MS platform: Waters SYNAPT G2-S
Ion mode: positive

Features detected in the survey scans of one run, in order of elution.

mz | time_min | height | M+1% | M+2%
217.123 | 3.09 | 1.5e3 | - | -
411.163 | 3.09 | 9.4e2 | - | -
348.146 | 3.09 | 6.5e2 | - | -
289.071 | 3.09 | 6.1e2 | - | -
140.069 | 3.15 | 2.1e3 | - | -
242.081 | 3.15 | 1.9e3 | - | -
195.101 | 3.15 | 1.8e3 | - | -
217.086 | 3.15 | 1.6e3 | - | -
136.932 | 3.15 | 1.1e3 | - | -
173.096 | 3.15 | 8.9e2 | - | -
243.120 | 3.15 | 6.9e2 | - | -
337.162 | 3.23 | 1.5e3 | - | -
352.210 | 3.29 | 8.9e2 | - | -
449.138 | 3.29 | 6.8e2 | - | -
431.188 | 3.29 | 5.3e2 | - | -
137.097 | 3.37 | 2.7e3 | - | -
287.146 | 3.37 | 2.4e3 | - | -
381.116 | 3.37 | 1.9e3 | - | -
201.956 | 3.37 | 1.3e3 | - | -
225.124 | 3.37 | 1.2e3 | - | -
448.253 | 3.37 | 1.2e3 | - | -
229.141 | 3.37 | 1.1e3 | - | -
333.132 | 3.37 | 9.4e2 | - | -
447.126 | 3.37 | 8.8e2 | - | -
109.102 | 3.37 | 8.3e2 | - | -
271.096 | 3.37 | 7.9e2 | - | -
447.196 | 3.43 | 2.6e3 | - | -
239.126 | 3.43 | 1.9e3 | - | -
225.043 | 3.43 | 1.8e3 | - | -
282.133 | 3.43 | 1.2e3 | - | -
231.063 | 3.49 | 2.1e3 | - | -
385.113 | 3.49 | 2.0e3 | - | -
319.116 | 3.49 | 1.0e3 | - | -
153.069 | 3.49 | 9.2e2 | - | -
451.121 | 3.49 | 5.5e2 | - | -
281.136 | 3.49 | 5.0e2 | - | -
489.137 | 3.49 | 4.4e2 | - | -
152.986 | 3.49 | 4.2e2 | - | -
429.175 | 3.57 | 2.2e3 | - | -
247.098 | 3.57 | 2.0e3 | - | -
277.143 | 3.57 | 1.8e3 | - | -
395.098 | 3.57 | 1.2e3 | - | -
307.152 | 3.57 | 9.7e2 | - | -
110.976 | 3.57 | 9.2e2 | - | -
291.085 | 3.57 | 8.0e2 | - | -
221.154 | 3.57 | 6.5e2 | - | -
401.141 | 3.62 | 1.2e3 | - | -
263.092 | 3.62 | 9.9e2 | - | -
313.071 | 3.62 | 4.2e2 | - | -
499.114 | 3.70 | 2.6e3 | - | -
231.100 | 3.70 | 2.3e3 | - | -
295.152 | 3.70 | 2.3e3 | - | -
189.092 | 3.70 | 2.1e3 | - | -
203.108 | 3.70 | 2.0e3 | - | -
153.055 | 3.70 | 1.9e3 | - | -
287.131 | 3.70 | 1.5e3 | - | -
255.120 | 3.70 | 1.5e3 | - | -
173.079 | 3.70 | 1.3e3 | - | -
163.112 | 3.70 | 6.5e2 | - | -
229.083 | 3.70 | 6.1e2 | - | -
115.040 | 3.70 | 6.1e2 | - | -
263.125 | 3.70 | 4.5e2 | - | -
316.117 | 3.76 | 7.6e2 | - | -
215.106 | 3.76 | 7.1e2 | - | -
217.104 | 3.76 | 5.7e2 | - | -
327.083 | 3.76 | 5.3e2 | - | -
207.065 | 3.76 | 4.9e2 | - | -
223.907 | 3.76 | 4.9e2 | - | -
443.153 | 3.84 | 2.2e3 | - | -
271.151 | 3.84 | 2.2e3 | - | -
313.163 | 3.84 | 1.7e3 | - | -
169.086 | 3.84 | 9.5e2 | - | -
466.172 | 3.84 | 3.8e2 | - | -
273.076 | 3.90 | 2.6e3 | - | -
445.110 | 3.90 | 2.4e3 | - | -
421.147 | 3.90 | 1.9e3 | - | -
410.148 | 3.90 | 1.5e3 | - | -
305.137 | 3.90 | 4.0e2 | - | -
367.135 | 3.96 | 2.6e3 | - | -
233.013 | 4.04 | 1.9e3 | - | -
475.120 | 4.04 | 1.6e3 | - | -
179.065 | 4.04 | 1.3e3 | - | -
377.084 | 4.04 | 1.0e3 | - | -
219.138 | 4.04 | 7.7e2 | - | -
179.107 | 4.04 | 5.2e2 | - | -
124.956 | 4.04 | 3.9e2 | - | -
237.148 | 4.04 | 3.5e2 | - | -
182.058 | 4.10 | 8.0e2 | - | -
391.139 | 4.10 | 4.4e2 | - | -
287.088 | 4.17 | 7.1e2 | - | -
523.251 | 4.17 | 6.5e2 | - | -
465.134 | 4.17 | 5.8e2 | - | -
215.106 | 4.17 | 5.5e2 | - | -
248.094 | 4.17 | 4.6e2 | - | -
149.096 | 4.23 | 1.8e3 | - | -
159.117 | 4.23 | 9.5e2 | - | -
309.135 | 4.23 | 8.7e2 | - | -
232.996 | 4.23 | 8.3e2 | - | -
243.102 | 4.23 | 3.7e2 | - | -
138.055 | 4.23 | 3.5e2 | - | -
203.144 | 4.23 | 3.2e2 | - | -
193.121 | 4.31 | 2.5e3 | - | -
354.226 | 4.31 | 2.4e3 | - | -
135.117 | 4.31 | 2.1e3 | - | -
275.127 | 4.31 | 1.8e3 | - | -
153.127 | 4.31 | 1.0e3 | - | -
132.080 | 4.31 | 1.0e3 | - | -
431.122 | 4.31 | 8.9e2 | - | -
146.061 | 4.31 | 6.3e2 | - | -
325.160 | 4.31 | 5.0e2 | - | -
469.203 | 4.37 | 2.8e3 | - | -
370.220 | 4.37 | 2.2e3 | - | -
177.128 | 4.37 | 2.0e3 | - | -
269.104 | 4.37 | 1.0e3 | - | -
244.096 | 4.37 | 8.3e2 | - | -
435.126 | 4.37 | 8.0e2 | - | -
110.976 | 4.37 | 4.2e2 | - | -
409.182 | 4.43 | 2.7e3 | - | -
387.160 | 4.43 | 1.6e3 | - | -
261.106 | 4.43 | 4.4e2 | - | -
233.082 | 4.43 | 3.8e2 | - | -
301.162 | 4.51 | 2.3e3 | - | -
147.117 | 4.51 | 2.3e3 | - | -
450.175 | 4.51 | 1.9e3 | - | -
130.967 | 4.51 | 1.4e3 | - | -
161.059 | 4.51 | 1.4e3 | - | -
309.167 | 4.51 | 9.6e2 | - | -
144.992 | 4.51 | 8.5e2 | - | -
189.128 | 4.51 | 7.1e2 | - | -
157.101 | 4.51 | 6.8e2 | - | -
192.930 | 4.51 | 3.4e2 | - | -
227.126 | 4.57 | 1.3e3 | - | -
142.967 | 4.57 | 1.0e3 | - | -
423.130 | 4.57 | 5.4e2 | - | -
124.956 | 4.57 | 5.3e2 | - | -
307.151 | 4.57 | 5.3e2 | - | -
309.936 | 4.57 | 5.3e2 | - | -
150.915 | 4.57 | 4.3e2 | - | -
225.109 | 4.57 | 2.6e2 | - | -
178.084 | 4.57 | 2.6e2 | - | -
208.944 | 4.65 | 2.0e3 | - | -
235.132 | 4.65 | 1.9e3 | - | -
229.123 | 4.65 | 1.9e3 | - | -
183.116 | 4.65 | 1.6e3 | - | -
125.987 | 4.65 | 1.1e3 | - | -
181.086 | 4.65 | 7.0e2 | - | -
415.147 | 4.65 | 5.0e2 | - | -
201.092 | 4.65 | 4.0e2 | - | -
177.958 | 4.65 | 2.9e2 | - | -
101.965 | 4.65 | 2.1e2 | - | -
245.894 | 4.70 | 2.2e3 | - | -
405.114 | 4.70 | 2.0e3 | - | -
291.120 | 4.70 | 1.4e3 | - | -
486.231 | 4.70 | 1.3e3 | - | -
247.098 | 4.70 | 1.1e3 | - | -
373.147 | 4.70 | 1.0e3 | - | -
489.138 | 4.70 | 5.0e2 | - | -
223.907 | 4.70 | 4.7e2 | - | -
229.086 | 4.78 | 2.0e3 | - | -
457.203 | 4.78 | 1.5e3 | - | -
191.143 | 4.78 | 1.4e3 | - | -
117.935 | 4.78 | 1.3e3 | - | -
114.972 | 4.78 | 9.8e2 | - | -
357.114 | 4.78 | 8.7e2 | - | -
101.940 | 4.78 | 5.1e2 | - | -
197.914 | 4.78 | 4.7e2 | - | -
246.894 | 4.78 | 3.9e2 | - | -
279.122 | 4.78 | 3.7e2 | - | -
196.975 | 4.78 | 3.4e2 | - | -
275.093 | 4.78 | 3.0e2 | - | -
209.928 | 4.84 | 7.5e2 | - | -
243.065 | 4.84 | 4.9e2 | - | -
187.127 | 4.84 | 4.6e2 | - | -
213.922 | 4.84 | 4.0e2 | - | -
461.141 | 4.84 | 3.2e2 | - | -
191.940 | 4.90 | 1.8e3 | - | -
318.227 | 4.90 | 1.5e3 | - | -
236.939 | 4.90 | 1.4e3 | - | -
392.129 | 4.90 | 1.3e3 | - | -
209.939 | 4.90 | 1.1e3 | - | -
445.110 | 4.90 | 9.1e2 | - | -
117.960 | 4.90 | 6.0e2 | - | -
427.156 | 4.90 | 5.8e2 | - | -
193.917 | 4.90 | 4.8e2 | - | -
201.887 | 4.90 | 4.2e2 | - | -
266.915 | 4.90 | 2.9e2 | - | -
153.065 | 4.90 | 2.8e2 | - | -
143.959 | 4.90 | 2.6e2 | - | -
220.111 | 4.90 | 2.2e2 | - | -
370.222 | 4.98 | 1.8e3 | - | -
218.928 | 4.98 | 1.6e3 | - | -
328.211 | 4.98 | 1.1e3 | - | -
141.959 | 4.98 | 1.0e3 | - | -
371.203 | 4.98 | 8.7e2 | - | -
286.921 | 4.98 | 8.5e2 | - | -
179.917 | 4.98 | 5.6e2 | - | -
222.959 | 4.98 | 4.8e2 | - | -
220.934 | 4.98 | 2.7e2 | - | -
283.084 | 5.04 | 2.5e3 | - | -
195.066 | 5.04 | 2.2e3 | - | -
209.116 | 5.04 | 2.1e3 | - | -
298.050 | 5.04 | 2.0e3 | - | -
180.102 | 5.04 | 2.0e3 | - | -
289.103 | 5.04 | 1.7e3 | - | -
149.096 | 5.04 | 7.8e2 | - | -
269.910 | 5.04 | 5.9e2 | - | -
290.858 | 5.04 | 5.1e2 | - | -
309.937 | 5.12 | 7.2e2 | - | -
165.055 | 5.12 | 6.7e2 | - | -
210.033 | 5.12 | 4.9e2 | - | -
147.116 | 5.12 | 4.7e2 | - | -
282.222 | 5.12 | 4.2e2 | - | -
103.956 | 5.12 | 3.0e2 | - | -
325.055 | 5.12 | 2.9e2 | - | -
156.043 | 5.12 | 2.9e2 | - | -
505.238 | 5.12 | 2.9e2 | - | -
177.902 | 5.12 | 2.1e2 | - | -
167.917 | 5.17 | 1.7e3 | 18 | -
131.049 | 5.17 | 5.3e2 | - | -
214.918 | 5.17 | 4.6e2 | - | -
407.131 | 5.25 | 2.1e3 | - | -
158.962 | 5.25 | 1.3e3 | - | -
250.900 | 5.25 | 1.2e3 | - | -
133.065 | 5.25 | 1.1e3 | - | -
159.957 | 5.25 | 8.2e2 | - | -
149.060 | 5.25 | 5.6e2 | - | -
297.167 | 5.31 | 2.5e3 | 26 | -
475.120 | 5.31 | 2.0e3 | - | -
151.923 | 5.31 | 1.6e3 | - | -
131.951 | 5.31 | 7.6e2 | - | -
237.935 | 5.31 | 5.9e2 | - | -
440.074 | 5.31 | 5.4e2 | - | -
149.907 | 5.31 | 5.3e2 | - | -
307.861 | 5.31 | 5.0e2 | - | -
270.908 | 5.31 | 3.9e2 | - | -
175.075 | 5.37 | 2.5e3 | - | -
203.107 | 5.37 | 2.0e3 | - | -
254.023 | 5.37 | 1.8e3 | - | -
153.023 | 5.37 | 1.0e3 | - | -
288.216 | 5.37 | 9.1e2 | - | -
303.085 | 5.37 | 7.6e2 | - | -
401.179 | 5.37 | 6.2e2 | - | -
217.085 | 5.37 | 4.2e2 | - | -
319.150 | 5.37 | 3.2e2 | - | -
292.123 | 5.37 | 2.1e2 | - | -
126.972 | 5.45 | 1.9e3 | - | -
112.956 | 5.45 | 1.7e3 | - | -
192.949 | 5.45 | 1.3e3 | - | -
282.120 | 5.45 | 7.7e2 | - | -
156.890 | 5.45 | 4.4e2 | - | -
331.211 | 5.45 | 3.6e2 | - | -
203.067 | 5.50 | 1.3e3 | - | -
181.933 | 5.50 | 1.0e3 | - | -
225.147 | 5.50 | 9.4e2 | - | -
184.886 | 5.50 | 5.0e2 | - | -
111.969 | 5.50 | 3.8e2 | - | -
239.058 | 5.58 | 1.3e3 | - | -
305.186 | 5.58 | 1.2e3 | - | -
195.137 | 5.58 | 7.8e2 | - | -
410.150 | 5.58 | 6.3e2 | - | -
199.181 | 5.58 | 5.3e2 | - | -
135.993 | 5.58 | 4.1e2 | - | -
197.915 | 5.58 | 4.0e2 | - | -
331.118 | 5.58 | 2.2e2 | - | -
425.141 | 5.64 | 2.6e3 | - | -
373.145 | 5.64 | 1.7e3 | - | -
345.187 | 5.64 | 1.3e3 | - | -
167.071 | 5.64 | 1.0e3 | - | -
486.232 | 5.72 | 2.2e3 | - | -
447.127 | 5.72 | 1.4e3 | - | -
415.158 | 5.72 | 6.2e2 | - | -
499.210 | 5.72 | 3.7e2 | - | -
455.065 | 5.78 | 1.7e3 | - | -
369.152 | 5.78 | 1.5e3 | - | -
363.104 | 5.78 | 8.2e2 | - | -
249.111 | 5.84 | 2.6e3 | - | -
165.055 | 5.84 | 1.9e3 | - | -
413.175 | 5.84 | 1.8e3 | - | -
488.250 | 5.84 | 6.0e2 | - | -
445.108 | 5.84 | 4.8e2 | - | -
217.123 | 5.92 | 2.4e3 | - | -
155.086 | 5.92 | 2.4e3 | - | -
229.142 | 5.92 | 2.3e3 | - | -
137.061 | 5.92 | 2.3e3 | - | -
157.102 | 5.92 | 2.1e3 | - | -
324.181 | 5.92 | 2.0e3 | - | -
217.159 | 5.92 | 2.0e3 | - | -
211.148 | 5.92 | 1.6e3 | - | -
449.140 | 5.92 | 1.4e3 | - | -
291.158 | 5.92 | 1.1e3 | - | -
371.203 | 5.92 | 1.0e3 | - | -
203.107 | 5.98 | 2.7e3 | - | -
479.151 | 5.98 | 2.2e3 | - | -
316.194 | 5.98 | 2.1e3 | - | -
281.136 | 5.98 | 1.9e3 | - | -
214.986 | 5.98 | 1.8e3 | - | -
229.123 | 5.98 | 1.8e3 | - | -
459.181 | 5.98 | 1.6e3 | - | -
201.127 | 5.98 | 1.4e3 | - | -
187.112 | 5.98 | 1.2e3 | - | -
425.175 | 5.98 | 5.8e2 | - | -
151.040 | 6.06 | 2.0e3 | - | -
427.156 | 6.06 | 2.0e3 | - | -
433.146 | 6.06 | 1.7e3 | - | -
425.138 | 6.06 | 5.9e2 | - | -
115.055 | 6.12 | 2.6e3 | - | -
478.265 | 6.12 | 2.6e3 | - | -
128.063 | 6.12 | 2.3e3 | - | -
149.133 | 6.12 | 2.3e3 | - | -
121.065 | 6.12 | 2.2e3 | - | -
263.127 | 6.12 | 2.2e3 | - | -
251.179 | 6.12 | 2.0e3 | - | -
225.164 | 6.12 | 1.8e3 | - | -
355.209 | 6.12 | 1.7e3 | - | -
221.154 | 6.12 | 1.7e3 | - | -
117.070 | 6.12 | 1.7e3 | - | -
175.112 | 6.12 | 1.7e3 | - | -
163.076 | 6.12 | 1.3e3 | - | -
133.065 | 6.12 | 1.2e3 | - | -
159.081 | 6.12 | 1.0e3 | - | -
173.096 | 6.12 | 9.7e2 | - | -
297.221 | 6.20 | 2.5e3 | - | -
301.181 | 6.20 | 2.1e3 | - | -
253.157 | 6.20 | 1.8e3 | - | -
479.187 | 6.20 | 1.6e3 | - | -
179.107 | 6.20 | 1.6e3 | - | -
233.154 | 6.20 | 1.6e3 | - | -
219.138 | 6.20 | 1.5e3 | - | -
235.096 | 6.20 | 9.5e2 | - | -
233.080 | 6.20 | 9.4e2 | - | -
414.269 | 6.20 | 8.7e2 | - | -
281.173 | 6.26 | 2.4e3 | - | -
187.149 | 6.26 | 2.1e3 | - | -
371.259 | 6.26 | 2.0e3 | - | -
195.138 | 6.26 | 1.8e3 | - | -
381.189 | 6.26 | 1.6e3 | - | -
499.216 | 6.26 | 1.3e3 | - | -
201.164 | 6.26 | 1.3e3 | - | -
303.158 | 6.26 | 1.2e3 | - | -
177.128 | 6.26 | 1.2e3 | - | -
213.163 | 6.32 | 2.4e3 | - | -
429.172 | 6.32 | 2.1e3 | - | -
129.068 | 6.32 | 2.1e3 | - | -
171.117 | 6.32 | 1.8e3 | - | -
197.133 | 6.32 | 1.8e3 | - | -
185.133 | 6.32 | 1.7e3 | - | -
239.163 | 6.32 | 1.5e3 | - | -
203.143 | 6.32 | 1.3e3 | - | -
191.143 | 6.32 | 1.2e3 | - | -
335.221 | 6.32 | 1.1e3 | - | -
189.127 | 6.32 | 1.1e3 | - | -
161.060 | 6.32 | 1.0e3 | - | -
325.198 | 6.32 | 8.2e2 | - | -
349.200 | 6.40 | 2.3e3 | - | -
493.170 | 6.40 | 2.2e3 | - | -
322.201 | 6.40 | 2.2e3 | - | -
401.213 | 6.40 | 1.8e3 | - | -
393.223 | 6.40 | 1.2e3 | - | -
275.200 | 6.40 | 1.1e3 | - | -
273.185 | 6.40 | 7.4e2 | - | -
305.174 | 6.46 | 2.6e3 | - | -
169.122 | 6.46 | 2.1e3 | - | -
135.081 | 6.46 | 2.0e3 | - | -
477.199 | 6.46 | 1.6e3 | - | -
205.122 | 6.46 | 1.4e3 | - | -
451.158 | 6.46 | 1.3e3 | - | -
152.063 | 6.54 | 2.7e3 | - | -
233.116 | 6.54 | 2.7e3 | - | -
141.070 | 6.54 | 2.6e3 | - | -
249.147 | 6.54 | 2.4e3 | - | -
490.207 | 6.54 | 2.2e3 | - | -
143.087 | 6.54 | 2.2e3 | - | -
435.198 | 6.54 | 1.9e3 | - | -
118.066 | 6.54 | 1.8e3 | - | -
215.107 | 6.54 | 1.4e3 | - | -
265.142 | 6.54 | 1.2e3 | - | -
163.112 | 6.54 | 1.2e3 | - | -
277.216 | 6.54 | 1.2e3 | - | -
241.195 | 6.54 | 9.8e2 | - | -
307.152 | 6.54 | 9.6e2 | - | -
177.164 | 6.54 | 9.3e2 | - | -
229.157 | 6.54 | 7.1e2 | - | -
172.976 | 6.60 | 2.7e3 | - | -
177.091 | 6.60 | 1.6e3 | - | -
531.217 | 6.60 | 1.5e3 | - | -
553.261 | 6.60 | 1.4e3 | - | -
427.193 | 6.60 | 1.4e3 | - | -
319.189 | 6.60 | 1.3e3 | - | -
331.189 | 6.60 | 1.3e3 | - | -
367.209 | 6.60 | 1.2e3 | - | -
305.136 | 6.60 | 1.0e3 | - | -
333.205 | 6.60 | 9.6e2 | - | -
163.076 | 6.60 | 7.1e2 | - | -
431.133 | 6.68 | 2.5e3 | - | -
219.174 | 6.68 | 1.9e3 | - | -
263.163 | 6.68 | 1.9e3 | - | -
193.122 | 6.68 | 1.8e3 | - | -
339.178 | 6.68 | 1.7e3 | - | -
319.151 | 6.68 | 1.2e3 | - | -
249.185 | 6.68 | 1.0e3 | - | -
